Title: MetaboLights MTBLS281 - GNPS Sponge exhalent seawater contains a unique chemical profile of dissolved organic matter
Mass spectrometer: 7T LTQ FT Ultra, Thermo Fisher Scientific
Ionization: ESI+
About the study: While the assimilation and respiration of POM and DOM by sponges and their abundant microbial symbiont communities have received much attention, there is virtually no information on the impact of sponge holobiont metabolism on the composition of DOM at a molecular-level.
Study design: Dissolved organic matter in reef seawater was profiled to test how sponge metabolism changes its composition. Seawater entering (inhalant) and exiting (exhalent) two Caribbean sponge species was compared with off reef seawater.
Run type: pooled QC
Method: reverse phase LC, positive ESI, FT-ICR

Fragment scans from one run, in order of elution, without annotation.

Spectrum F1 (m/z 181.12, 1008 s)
[81.031 / 2, 93.064 / 3, 95.106 / 15, 98.921 / 1, 107.025 / 19, 108.982 / 4, 111.111 / 2, 119.075 / 4, 120.964 / 6, 122.960 / 12, 124.944 / 4, 134.991 / 100, 137.130 / 4, 138.951 / 18, 145.019 / 21, 148.987 / 2, 153.102 / 7, 163.032 / 83, 166.073 / 2]

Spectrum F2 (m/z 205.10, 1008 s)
[147.166 / 3, 163.021 / 49, 171.162 / 2, 172.080 / 11, 176.992 / 100, 186.932 / 10]

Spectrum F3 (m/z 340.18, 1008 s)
[104.872 / 4, 121.095 / 4, 160.077 / 2, 219.115 / 2, 247.070 / 8, 258.141 / 4, 259.782 / 2, 271.818 / 2, 281.032 / 4, 295.127 / 9, 298.109 / 4, 299.371 / 3, 307.141 / 5, 310.207 / 8, 321.878 / 8, 322.915 / 14, 324.338 / 25, 325.222 / 100, 326.318 / 10]

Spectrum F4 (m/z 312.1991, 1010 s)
[120.083 / 1, 148.917 / 1, 167.117 / 9, 186.167 / 2, 227.261 / 11, 231.129 / 5, 234.249 / 7, 238.131 / 26, 253.157 / 16, 254.000 / 2, 255.039 / 6, 256.289 / 6, 266.025 / 21, 267.091 / 100, 268.128 / 14, 276.336 / 9, 279.900 / 21, 280.953 / 9, 283.861 / 3, 293.991 / 39, 294.986 / 9, 297.299 / 6, 309.372 / 6]

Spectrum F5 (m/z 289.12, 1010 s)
[116.154 / 4, 122.986 / 5, 137.021 / 9, 138.931 / 5, 173.102 / 7, 182.894 / 4, 185.150 / 4, 186.998 / 4, 189.014 / 10, 196.053 / 6, 203.128 / 4, 212.993 / 6, 220.997 / 11, 225.067 / 6, 227.176 / 6, 228.200 / 6, 229.009 / 10, 230.280 / 4, 231.017 / 8, 233.145 / 15, 235.073 / 4, 243.017 / 9, 245.039 / 14, 247.266 / 4, 253.042 / 32, 270.289 / 9, 271.174 / 100, 271.824 / 14]

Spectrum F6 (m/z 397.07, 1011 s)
[131.150 / 4, 164.007 / 8, 173.081 / 6, 203.242 / 4, 203.943 / 7, 227.077 / 7, 232.166 / 5, 241.112 / 4, 251.179 / 32, 252.178 / 18, 270.015 / 4, 276.148 / 24, 279.143 / 7, 317.283 / 5, 320.975 / 4, 331.973 / 4, 332.924 / 8, 337.206 / 5, 339.260 / 4, 345.137 / 7, 351.149 / 21, 352.157 / 14, 353.215 / 11, 361.257 / 21, 376.370 / 9, 378.232 / 12, 379.062 / 100, 380.020 / 7]

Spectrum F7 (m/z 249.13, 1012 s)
[109.012 / 2, 121.926 / 2, 161.113 / 6, 175.201 / 2, 177.026 / 40, 178.884 / 3, 180.925 / 2, 184.948 / 1, 186.843 / 2, 189.043 / 20, 190.882 / 3, 193.021 / 58, 199.130 / 6, 203.134 / 14, 204.003 / 1, 205.035 / 100, 206.068 / 3, 206.867 / 7, 212.994 / 4, 216.143 / 4, 217.247 / 1, 219.219 / 21, 220.918 / 11, 231.005 / 72, 232.102 / 5, 233.150 / 2, 234.195 / 1]

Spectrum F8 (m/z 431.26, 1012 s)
[157.159 / 5, 165.149 / 5, 207.990 / 2, 209.242 / 3, 213.124 / 4, 272.916 / 5, 286.231 / 3, 313.122 / 8, 315.048 / 5, 331.258 / 14, 334.147 / 3, 345.084 / 4, 349.131 / 4, 356.986 / 4, 367.290 / 4, 371.213 / 54, 372.265 / 12, 377.080 / 5, 385.138 / 6, 387.348 / 5, 388.228 / 6, 389.318 / 5, 390.194 / 2, 395.241 / 18, 401.348 / 3, 413.089 / 100, 414.363 / 2, 421.351 / 12]

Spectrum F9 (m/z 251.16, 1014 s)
[95.019 / 2, 132.978 / 1, 135.031 / 2, 137.021 / 4, 141.017 / 3, 149.123 / 2, 153.175 / 2, 163.097 / 8, 166.214 / 6, 173.032 / 1, 190.062 / 2, 191.189 / 12, 193.141 / 8, 195.017 / 9, 200.142 / 3, 205.062 / 13, 206.996 / 14, 209.025 / 6, 215.275 / 12, 223.221 / 5, 230.166 / 2, 233.028 / 100, 235.054 / 6, 237.158 / 2]

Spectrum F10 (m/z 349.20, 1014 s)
[107.036 / 4, 146.949 / 2, 171.127 / 1, 176.175 / 6, 187.236 / 4, 193.134 / 7, 213.173 / 3, 217.188 / 5, 220.917 / 1, 222.062 / 4, 222.988 / 7, 229.162 / 3, 231.198 / 3, 250.899 / 6, 259.042 / 1, 263.132 / 7, 267.115 / 3, 271.138 / 6, 285.097 / 11, 287.129 / 6, 291.227 / 13, 293.158 / 3, 302.982 / 10, 305.124 / 8, 314.217 / 6, 317.287 / 4, 321.117 / 3, 331.302 / 100]

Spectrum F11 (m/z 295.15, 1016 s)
[100.017 / 3, 138.859 / 1, 140.041 / 2, 146.883 / 1, 149.058 / 3, 153.141 / 4, 171.149 / 2, 175.196 / 2, 181.222 / 3, 199.087 / 5, 205.124 / 3, 206.930 / 4, 209.176 / 1, 219.258 / 3, 221.144 / 100, 222.965 / 1, 231.280 / 4, 233.017 / 2, 235.156 / 7, 237.237 / 2, 249.169 / 15, 250.215 / 4, 251.278 / 7, 267.056 / 11, 276.277 / 2, 277.046 / 76, 278.290 / 5, 281.208 / 6]

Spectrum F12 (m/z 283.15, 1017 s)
[119.024 / 3, 123.112 / 1, 125.129 / 7, 142.968 / 3, 144.951 / 2, 156.959 / 4, 168.884 / 3, 181.049 / 5, 182.082 / 1, 189.164 / 2, 191.206 / 2, 194.040 / 2, 197.221 / 1, 205.012 / 20, 210.016 / 2, 212.978 / 1, 214.129 / 2, 219.131 / 11, 223.042 / 100, 237.088 / 12, 241.110 / 1, 246.882 / 9, 250.995 / 2, 255.223 / 10, 265.087 / 55, 266.103 / 14]

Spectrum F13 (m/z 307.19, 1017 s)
[136.079 / 4, 151.035 / 2, 157.969 / 5, 159.141 / 3, 172.956 / 2, 179.077 / 4, 180.048 / 10, 185.110 / 6, 195.124 / 5, 219.258 / 2, 221.210 / 2, 222.956 / 2, 225.283 / 3, 227.841 / 3, 233.159 / 3, 239.760 / 2, 248.308 / 2, 249.151 / 2, 251.153 / 6, 253.206 / 8, 261.144 / 15, 261.929 / 15, 263.017 / 4, 271.134 / 11, 272.091 / 2, 279.181 / 3, 289.190 / 100, 290.106 / 3]

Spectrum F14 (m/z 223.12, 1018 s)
[139.053 / 1, 151.092 / 5, 163.019 / 100, 170.998 / 1, 172.102 / 10, 177.073 / 30, 181.210 / 1, 194.906 / 1, 204.993 / 51]

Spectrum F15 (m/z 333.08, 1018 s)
[149.065 / 7, 177.210 / 4, 179.011 / 4, 195.040 / 5, 205.078 / 5, 255.134 / 11, 269.133 / 4, 271.263 / 10, 279.290 / 7, 286.976 / 27, 288.095 / 14, 289.112 / 3, 295.296 / 6, 296.309 / 12, 297.244 / 15, 301.042 / 10, 314.320 / 11, 315.084 / 100]

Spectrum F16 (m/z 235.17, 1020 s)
[98.134 / 6, 125.005 / 2, 145.111 / 1, 145.947 / 1, 147.174 / 2, 161.016 / 2, 163.107 / 4, 166.052 / 1, 167.054 / 5, 175.209 / 16, 178.975 / 12, 189.093 / 14, 190.994 / 16, 193.239 / 2, 203.040 / 2, 217.072 / 100]

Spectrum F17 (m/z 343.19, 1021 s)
[124.899 / 9, 143.006 / 11, 161.123 / 3, 171.142 / 7, 179.013 / 17, 184.169 / 4, 199.118 / 6, 202.195 / 6, 224.841 / 12, 226.997 / 3, 243.092 / 83, 248.922 / 3, 257.196 / 4, 259.184 / 6, 261.224 / 7, 263.116 / 3, 279.162 / 5, 283.236 / 6, 284.187 / 7, 287.251 / 9, 293.236 / 12, 297.163 / 11, 299.158 / 12, 307.200 / 14, 311.185 / 10, 314.043 / 3, 325.191 / 100, 326.017 / 19]

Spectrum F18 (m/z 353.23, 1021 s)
[106.974 / 3, 132.987 / 3, 189.033 / 2, 203.196 / 4, 207.083 / 3, 217.015 / 5, 226.071 / 4, 247.920 / 3, 258.051 / 6, 261.245 / 2, 267.305 / 3, 272.280 / 2, 279.110 / 2, 281.323 / 8, 287.096 / 4, 294.254 / 6, 297.183 / 7, 298.828 / 8, 306.934 / 12, 308.150 / 17, 309.363 / 2, 317.207 / 13, 318.244 / 4, 320.306 / 6, 321.092 / 11, 325.135 / 6, 335.168 / 100, 336.060 / 4]

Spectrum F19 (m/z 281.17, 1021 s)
[132.138 / 1, 151.169 / 3, 157.175 / 3, 159.036 / 2, 167.087 / 2, 171.218 / 1, 178.072 / 2, 181.160 / 3, 182.128 / 6, 195.201 / 1, 197.126 / 2, 203.059 / 1, 207.139 / 5, 211.037 / 10, 217.089 / 2, 221.129 / 12, 223.031 / 11, 224.823 / 15, 227.203 / 6, 229.871 / 2, 235.238 / 23, 236.170 / 6, 237.116 / 5, 239.066 / 21, 245.008 / 16, 253.117 / 10, 262.188 / 6, 263.052 / 100]

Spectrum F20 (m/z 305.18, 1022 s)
[134.929 / 3, 153.077 / 3, 163.123 / 2, 164.943 / 2, 171.050 / 1, 173.961 / 1, 190.203 / 2, 197.117 / 1, 199.062 / 7, 203.006 / 4, 205.136 / 14, 217.137 / 8, 225.096 / 4, 227.214 / 14, 229.055 / 6, 230.913 / 2, 242.117 / 2, 245.237 / 12, 247.123 / 16, 250.937 / 4, 256.195 / 2, 259.170 / 22, 262.743 / 3, 269.258 / 33, 276.264 / 7, 277.113 / 20, 284.212 / 1, 287.130 / 100]

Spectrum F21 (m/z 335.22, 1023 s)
[135.113 / 2, 149.132 / 5, 159.047 / 4, 180.826 / 2, 207.090 / 8, 213.246 / 2, 220.937 / 27, 234.730 / 4, 257.162 / 4, 262.249 / 3, 262.751 / 3, 266.948 / 3, 271.227 / 7, 275.156 / 5, 275.947 / 5, 279.158 / 2, 281.184 / 5, 287.129 / 3, 289.085 / 8, 290.109 / 8, 291.023 / 2, 298.774 / 10, 299.341 / 12, 305.079 / 1, 307.235 / 2, 307.900 / 2, 317.014 / 100, 318.150 / 8]

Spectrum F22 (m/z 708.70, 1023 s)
[327.003 / 20, 327.906 / 18, 361.027 / 9, 371.284 / 29, 393.329 / 25, 400.112 / 20, 461.107 / 16, 511.124 / 13, 519.026 / 12, 520.302 / 38, 523.295 / 7, 580.356 / 15, 588.083 / 4, 636.944 / 16, 637.445 / 77, 647.202 / 19, 664.779 / 18, 674.161 / 35, 681.420 / 22, 689.615 / 23, 690.234 / 88, 691.043 / 100]

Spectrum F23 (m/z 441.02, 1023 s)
[144.994 / 4, 204.891 / 7, 254.287 / 4, 257.125 / 14, 275.318 / 9, 296.235 / 9, 314.217 / 10, 316.215 / 7, 323.254 / 6, 337.034 / 9, 350.394 / 5, 357.152 / 5, 361.325 / 7, 371.410 / 5, 374.173 / 5, 377.108 / 11, 379.392 / 5, 380.653 / 6, 381.383 / 5, 384.056 / 6, 393.437 / 5, 394.975 / 23, 396.062 / 9, 405.187 / 44, 411.921 / 4, 413.228 / 6, 422.208 / 33, 423.116 / 100]

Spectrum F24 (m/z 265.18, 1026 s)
[97.072 / 2, 99.107 / 1, 118.999 / 1, 146.940 / 3, 154.037 / 2, 157.033 / 1, 179.205 / 3, 180.944 / 5, 189.121 / 5, 195.161 / 2, 197.066 / 3, 200.904 / 3, 203.120 / 1, 204.220 / 4, 205.070 / 25, 207.163 / 4, 219.093 / 19, 223.038 / 1, 224.868 / 2, 229.206 / 4, 231.121 / 1, 234.002 / 2, 235.003 / 2, 236.203 / 1, 237.052 / 4, 238.283 / 2, 247.056 / 100, 248.138 / 7]

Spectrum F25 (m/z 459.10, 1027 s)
[156.204 / 10, 171.170 / 8, 191.133 / 7, 198.138 / 8, 201.802 / 7, 255.243 / 6, 268.150 / 13, 277.217 / 14, 295.203 / 35, 296.132 / 17, 299.267 / 15, 313.160 / 12, 314.160 / 22, 367.352 / 13, 388.151 / 7, 389.056 / 8, 395.156 / 13, 399.320 / 11, 412.153 / 11, 413.166 / 44, 414.041 / 12, 415.231 / 6, 423.005 / 44, 424.091 / 8, 426.226 / 8, 427.105 / 10, 441.119 / 100, 450.434 / 9]

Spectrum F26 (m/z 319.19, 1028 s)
[158.994 / 4, 184.890 / 2, 187.128 / 3, 191.041 / 3, 201.034 / 2, 209.910 / 6, 211.153 / 5, 217.278 / 3, 226.908 / 4, 231.118 / 5, 233.981 / 5, 241.169 / 6, 251.253 / 4, 255.076 / 20, 256.301 / 2, 257.129 / 13, 261.191 / 10, 263.211 / 2, 271.195 / 3, 273.094 / 6, 274.169 / 14, 275.009 / 4, 277.220 / 6, 283.100 / 37, 291.289 / 15, 301.137 / 100, 301.931 / 11]

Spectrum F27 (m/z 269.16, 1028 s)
[123.117 / 5, 130.070 / 2, 139.144 / 5, 147.119 / 2, 155.111 / 1, 163.101 / 1, 175.094 / 7, 176.084 / 2, 189.885 / 2, 191.982 / 9, 193.196 / 1, 197.015 / 6, 199.203 / 1, 201.221 / 65, 211.259 / 2, 213.164 / 6, 215.194 / 8, 219.032 / 4, 223.262 / 12, 223.793 / 1, 226.093 / 2, 227.120 / 2, 233.040 / 17, 239.287 / 7, 240.170 / 3, 241.118 / 4, 251.031 / 100, 251.714 / 4]

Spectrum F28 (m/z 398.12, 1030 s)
[139.147 / 37, 148.136 / 3, 173.866 / 3, 174.935 / 7, 245.281 / 4, 253.158 / 11, 271.000 / 2, 295.236 / 8, 301.367 / 5, 310.117 / 3, 318.948 / 2, 333.279 / 6, 335.172 / 13, 351.117 / 7, 353.085 / 13, 355.209 / 4, 362.419 / 12, 366.144 / 9, 367.425 / 12, 379.129 / 14, 380.049 / 100, 380.796 / 7, 381.301 / 2]

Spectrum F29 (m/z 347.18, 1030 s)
[123.148 / 3, 167.089 / 2, 167.957 / 2, 174.046 / 6, 182.042 / 2, 207.212 / 2, 209.257 / 3, 213.250 / 2, 246.977 / 3, 248.862 / 2, 255.289 / 3, 259.232 / 9, 263.154 / 2, 267.090 / 27, 273.032 / 2, 278.281 / 2, 278.988 / 2, 283.225 / 8, 285.093 / 3, 287.087 / 15, 289.194 / 3, 301.228 / 5, 303.091 / 9, 304.890 / 2, 311.276 / 19, 316.092 / 2, 319.075 / 4, 329.027 / 100]

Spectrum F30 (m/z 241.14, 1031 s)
[121.110 / 16, 125.128 / 5, 134.985 / 15, 136.971 / 4, 149.080 / 6, 159.859 / 2, 162.043 / 2, 162.978 / 23, 165.961 / 2, 169.000 / 2, 170.975 / 3, 177.031 / 1, 180.984 / 44, 183.199 / 3, 185.231 / 5, 193.097 / 4, 195.003 / 11, 199.151 / 13, 199.954 / 1, 205.033 / 22, 206.174 / 2, 209.197 / 3, 210.066 / 2, 220.134 / 4, 223.032 / 100]

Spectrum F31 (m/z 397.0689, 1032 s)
[235.235 / 5, 237.286 / 1, 251.146 / 14, 252.196 / 13, 253.007 / 4, 260.984 / 1, 270.115 / 8, 284.990 / 3, 287.133 / 2, 287.973 / 2, 295.206 / 1, 299.277 / 3, 308.990 / 1, 315.225 / 4, 316.387 / 2, 319.326 / 1, 322.182 / 2, 323.085 / 1, 330.921 / 2, 333.281 / 4, 351.099 / 10, 352.195 / 2, 353.117 / 1, 361.216 / 2, 377.793 / 5, 378.956 / 100, 380.282 / 2]

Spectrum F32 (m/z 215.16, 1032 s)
[68.982 / 3, 77.030 / 3, 118.075 / 4, 131.093 / 6, 138.109 / 2, 139.160 / 2, 159.096 / 3, 171.161 / 5, 172.927 / 2, 173.973 / 5, 179.187 / 5, 180.819 / 3, 187.126 / 11, 187.954 / 6, 197.110 / 100, 198.029 / 2, 199.947 / 1, 203.183 / 6]

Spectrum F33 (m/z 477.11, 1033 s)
[176.203 / 4, 189.060 / 12, 202.122 / 4, 213.005 / 3, 215.116 / 3, 245.311 / 8, 294.977 / 4, 331.059 / 9, 337.338 / 5, 359.268 / 9, 377.160 / 7, 377.855 / 9, 383.009 / 4, 395.281 / 8, 402.009 / 6, 413.102 / 3, 417.070 / 21, 423.033 / 3, 429.225 / 10, 430.166 / 8, 431.161 / 21, 432.197 / 11, 433.518 / 8, 440.130 / 8, 441.053 / 23, 442.502 / 3, 458.365 / 57, 459.248 / 100]

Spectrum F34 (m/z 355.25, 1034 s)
[134.001 / 12, 158.862 / 5, 177.109 / 11, 179.000 / 1, 190.014 / 6, 205.198 / 5, 211.133 / 13, 215.032 / 3, 239.117 / 6, 261.145 / 9, 265.870 / 3, 271.236 / 7, 275.189 / 10, 291.166 / 4, 297.302 / 3, 309.947 / 4, 311.148 / 6, 313.920 / 8, 319.258 / 15, 323.256 / 3, 327.257 / 7, 335.015 / 19, 337.053 / 100, 337.667 / 4]

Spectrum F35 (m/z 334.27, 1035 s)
[154.076 / 2, 158.817 / 4, 187.792 / 1, 190.194 / 1, 201.111 / 2, 205.145 / 4, 206.907 / 4, 215.111 / 2, 231.016 / 3, 233.841 / 3, 246.115 / 2, 251.862 / 2, 260.123 / 2, 261.918 / 1, 269.159 / 4, 270.169 / 26, 272.167 / 1, 278.967 / 1, 280.091 / 2, 289.843 / 2, 298.040 / 46, 304.124 / 1, 306.087 / 2, 316.198 / 100, 317.223 / 7, 318.955 / 2]

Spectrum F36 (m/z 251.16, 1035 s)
[104.934 / 4, 119.069 / 3, 121.135 / 2, 123.105 / 7, 133.132 / 4, 137.175 / 4, 147.079 / 5, 151.123 / 1, 161.165 / 2, 163.038 / 3, 167.161 / 2, 175.116 / 6, 180.884 / 2, 187.156 / 5, 193.187 / 17, 195.145 / 4, 208.080 / 2, 209.118 / 6, 215.222 / 12, 216.059 / 1, 220.964 / 1, 223.068 / 7, 232.086 / 5, 233.065 / 100, 234.145 / 5]

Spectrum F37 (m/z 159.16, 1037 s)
[57.063 / 5, 73.933 / 3, 101.994 / 100, 103.048 / 97]

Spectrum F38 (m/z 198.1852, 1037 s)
[69.000 / 2, 83.000 / 1, 96.025 / 6, 98.044 / 4, 101.868 / 10, 108.083 / 2, 120.833 / 2, 123.117 / 11, 124.833 / 3, 135.167 / 2, 138.108 / 8, 139.049 / 53, 141.031 / 8, 142.963 / 4, 148.880 / 7, 153.094 / 21, 153.960 / 5, 156.082 / 7, 157.194 / 5, 158.077 / 14, 164.043 / 11, 168.206 / 6, 181.106 / 100]

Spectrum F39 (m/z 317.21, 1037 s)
[123.043 / 2, 147.105 / 2, 149.123 / 12, 159.200 / 3, 161.172 / 6, 175.096 / 18, 187.242 / 2, 189.126 / 2, 199.089 / 2, 209.197 / 2, 215.250 / 5, 225.184 / 6, 227.096 / 2, 233.214 / 7, 243.283 / 5, 249.191 / 2, 253.069 / 10, 257.034 / 5, 261.021 / 7, 269.232 / 3, 271.141 / 100, 272.338 / 4, 273.220 / 2, 281.138 / 7, 289.253 / 3, 298.228 / 2, 299.196 / 56, 299.850 / 3]

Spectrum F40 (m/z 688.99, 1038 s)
[337.325 / 27, 361.148 / 33, 459.295 / 30, 461.217 / 6, 479.128 / 27, 530.862 / 16, 532.704 / 9, 540.254 / 16, 557.822 / 19, 559.993 / 21, 570.529 / 15, 573.173 / 11, 578.331 / 15, 579.569 / 36, 588.973 / 33, 624.877 / 8, 626.065 / 25, 626.957 / 9, 642.279 / 13, 643.447 / 32, 644.795 / 34, 653.299 / 31, 653.837 / 12, 669.650 / 23, 670.287 / 53, 671.275 / 100, 674.999 / 30, 684.744 / 16]

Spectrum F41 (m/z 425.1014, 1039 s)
[363.189 / 11, 379.173 / 30, 380.245 / 14, 381.077 / 17, 383.168 / 6, 391.150 / 6, 397.098 / 100, 398.179 / 44, 406.223 / 12, 407.171 / 35]

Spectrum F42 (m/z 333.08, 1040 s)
[135.060 / 3, 219.241 / 6, 241.167 / 3, 245.111 / 4, 251.239 / 4, 266.967 / 4, 268.994 / 34, 271.154 / 11, 273.082 / 6, 286.136 / 3, 286.904 / 16, 288.318 / 2, 289.003 / 3, 291.239 / 7, 297.189 / 25, 305.256 / 9, 314.229 / 5, 315.122 / 100]

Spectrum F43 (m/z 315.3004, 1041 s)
[155.876 / 3, 158.038 / 100, 159.120 / 87, 161.112 / 5, 168.036 / 4, 175.059 / 8, 185.192 / 2, 194.956 / 2, 199.057 / 6, 203.220 / 7, 205.875 / 12, 214.266 / 11, 229.962 / 3, 230.971 / 6, 248.250 / 1, 253.081 / 6, 257.893 / 4, 262.124 / 4, 271.301 / 20, 272.002 / 5, 280.256 / 5, 287.091 / 4, 288.153 / 5, 289.070 / 9, 298.068 / 52, 299.286 / 4, 302.253 / 3]

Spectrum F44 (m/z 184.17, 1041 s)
[56.018 / 3, 70.046 / 7, 94.961 / 2, 99.997 / 5, 109.936 / 6, 111.993 / 100, 123.995 / 8, 128.070 / 16, 136.016 / 1, 140.020 / 3, 141.997 / 3, 166.052 / 29]

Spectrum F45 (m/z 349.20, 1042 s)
[149.159 / 2, 183.199 / 1, 192.211 / 4, 196.914 / 5, 199.196 / 2, 205.060 / 2, 209.075 / 3, 221.162 / 9, 222.191 / 11, 241.022 / 7, 251.254 / 9, 259.242 / 4, 274.715 / 2, 285.097 / 7, 293.230 / 7, 299.130 / 1, 300.331 / 7, 303.275 / 8, 304.205 / 2, 305.004 / 5, 307.215 / 1, 313.064 / 13, 314.198 / 2, 317.078 / 6, 319.216 / 5, 331.106 / 100, 332.402 / 15, 340.710 / 2]

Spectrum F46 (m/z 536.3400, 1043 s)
[207.173 / 2, 262.110 / 2, 273.143 / 13, 296.120 / 2, 391.415 / 2, 401.411 / 3, 422.360 / 5, 441.949 / 2, 450.985 / 2, 455.171 / 4, 455.956 / 2, 461.091 / 2, 472.337 / 3, 473.304 / 100, 482.007 / 2, 489.975 / 3, 499.285 / 2, 499.978 / 5, 501.130 / 8, 504.056 / 3, 518.078 / 17, 518.754 / 8, 519.364 / 1]

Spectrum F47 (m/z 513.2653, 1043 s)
[201.129 / 1, 221.137 / 3, 241.181 / 36, 242.158 / 5, 273.040 / 2, 295.158 / 100, 299.308 / 7, 311.252 / 4, 317.122 / 2, 327.137 / 9, 340.244 / 11, 362.974 / 3, 367.449 / 7, 367.964 / 4, 369.036 / 6, 386.369 / 3, 421.037 / 5, 441.199 / 8, 453.394 / 11, 455.222 / 2, 467.344 / 18, 468.294 / 3, 469.221 / 12, 477.060 / 7, 485.220 / 9, 494.695 / 18, 495.258 / 52, 496.139 / 4]

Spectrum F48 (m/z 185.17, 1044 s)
[55.074 / 1, 70.041 / 7, 71.087 / 3, 85.038 / 2, 100.084 / 3, 110.012 / 1, 110.985 / 7, 112.036 / 57, 113.002 / 100, 124.021 / 3, 125.062 / 10, 129.097 / 19, 141.027 / 4, 143.065 / 6, 143.906 / 1, 155.049 / 3, 157.028 / 5, 167.130 / 36, 170.030 / 5, 175.911 / 1]

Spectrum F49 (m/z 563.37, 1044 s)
[280.193 / 8, 289.204 / 5, 291.023 / 7, 299.257 / 9, 331.340 / 20, 355.197 / 12, 371.393 / 22, 372.371 / 9, 436.050 / 5, 447.060 / 15, 464.998 / 23, 482.412 / 12, 485.221 / 20, 505.237 / 9, 506.672 / 10, 513.295 / 4, 517.229 / 44, 519.284 / 32, 530.165 / 16, 539.692 / 5, 545.162 / 100, 546.934 / 18]

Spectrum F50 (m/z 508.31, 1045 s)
[248.167 / 1, 275.040 / 3, 296.947 / 2, 312.250 / 1, 338.251 / 3, 352.194 / 4, 376.449 / 5, 412.357 / 2, 417.347 / 7, 421.375 / 3, 427.027 / 4, 444.755 / 3, 445.307 / 4, 445.931 / 4, 450.286 / 5, 451.208 / 3, 462.116 / 2, 463.240 / 10, 464.264 / 7, 471.332 / 6, 473.215 / 100, 489.923 / 14, 490.933 / 33]

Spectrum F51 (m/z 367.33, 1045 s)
[131.175 / 6, 184.122 / 99, 185.134 / 1, 195.251 / 3, 197.111 / 2, 215.052 / 2, 217.112 / 3, 225.040 / 4, 240.298 / 1, 241.202 / 2, 243.251 / 3, 249.123 / 2, 251.235 / 6, 270.003 / 5, 285.003 / 6, 291.136 / 8, 305.193 / 2, 307.063 / 10, 309.133 / 13, 321.113 / 24, 322.365 / 2, 323.053 / 7, 325.195 / 2, 326.051 / 6, 331.155 / 17, 349.100 / 100, 350.167 / 13]
